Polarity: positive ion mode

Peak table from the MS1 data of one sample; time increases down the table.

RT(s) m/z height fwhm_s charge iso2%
933 500.409 7.2e1 12 - -
933 597.494 6.2e1 4 - -
933 760.566 4.8e1 3 - -
933 365.292 4.6e1 3 - -
933 158.969 4.3e1 4 - -
933 352.296 3.9e1 4 - -
934 628.564 1.3e2 17 - -
934 529.432 1.2e2 12 - -
934 453.412 1.2e2 19 - -
934 141.961 1.0e2 7 - -
934 449.376 8.8e1 8 - -
934 401.286 8.7e1 2 - -
934 366.319 7.8e1 17 - -
934 703.535 6.5e1 4 - -
934 583.596 5.4e1 4 - -
934 377.311 4.8e1 10 - -
934 339.271 4.4e1 8 - -
934 418.344 3.9e1 4 - -
934 724.640 4.5e1 3 - -
934 302.899 4.2e1 9 - -
935 557.476 1.2e2 24 - -
935 487.381 8.8e1 6 - -
935 626.560 8.5e1 4 - -
935 282.280 7.4e1 29 - -
935 651.649 6.8e1 15 - -
935 479.435 1.3e2 24 - -
935 646.617 1.3e2 20 - -
935 601.527 1.1e2 3 - -
935 587.520 1.1e2 13 - -
935 676.662 9.5e1 13 1 -
935 449.383 9.2e1 3 - -
935 514.427 7.8e1 6 - -
935 672.632 7.6e1 6 - -
935 611.626 5.9e1 4 - -
935 412.389 5.6e1 3 - -
935 644.491 5.5e1 4 - -
935 541.434 5.3e1 5 - -
935 444.459 4.8e1 10 - -
935 710.648 4.5e1 4 - -
935 716.554 4.3e1 9 - -
935 361.251 3.4e1 8 - -
935 453.789 3.4e1 3 - -
936 589.541 1.3e2 2 - -
936 650.637 1.2e2 5 - -
936 426.398 7.6e1 3 - -
936 489.417 7.6e1 8 - -
936 556.576 5.3e1 7 - -
936 313.243 4.3e1 5 - -
936 659.627 4.0e1 8 - -
936 554.447 7.7e1 6 - -
936 472.479 6.2e1 4 - -
936 692.689 5.5e1 4 - -
936 660.486 4.2e1 8 - -
937 612.542 1.3e2 6 - -
937 554.460 9.3e1 7 - -
937 613.534 9.1e1 4 - -
937 543.456 9.1e1 4 - -
937 379.308 6.8e1 8 - -
937 502.432 1.3e2 11 - -
937 555.567 9.3e1 6 - -
937 661.643 7.4e1 4 - -
937 458.462 5.6e1 5 - -
937 457.459 5.0e1 17 - -
938 553.544 1.5e2 17 - -
938 424.377 1.3e2 10 - -
938 648.631 1.3e2 12 - -
938 573.509 1.2e2 14 - -
938 396.336 9.7e1 4 - -
938 540.440 8.2e1 9 - -
938 513.414 7.7e1 4 - -
938 568.463 7.0e1 11 - -
938 668.610 6.8e1 5 - -
938 384.349 6.2e1 4 - -
938 638.544 5.9e1 5 - -
938 420.352 5.4e1 8 - -
938 652.559 4.1e1 6 - -
938 533.373 3.9e1 3 - -
938 488.415 1.1e2 39 - -
938 587.536 9.8e1 3 - -
938 690.658 8.7e1 6 - -
938 647.619 8.4e1 38 - -
938 443.345 7.6e1 4 - -
938 714.673 6.9e1 10 - -
938 486.498 6.5e1 19 - -
938 677.651 6.3e1 4 - -
938 245.885 5.1e1 18 - -
938 273.172 4.4e1 20 - -
938 489.334 4.3e1 7 - -
938 431.343 4.0e1 3 - -
939 636.636 1.5e2 6 - -
939 593.573 1.3e2 12 - -
939 467.435 1.2e2 68 - -
939 469.455 8.6e1 8 - -
939 439.393 7.7e1 4 - -
939 688.661 7.1e1 10 - -
939 663.651 6.2e1 10 - -
939 568.571 1.6e2 31 - -
939 579.560 1.4e2 11 - -
939 660.628 1.2e2 27 - -
939 499.504 9.6e1 6 - -
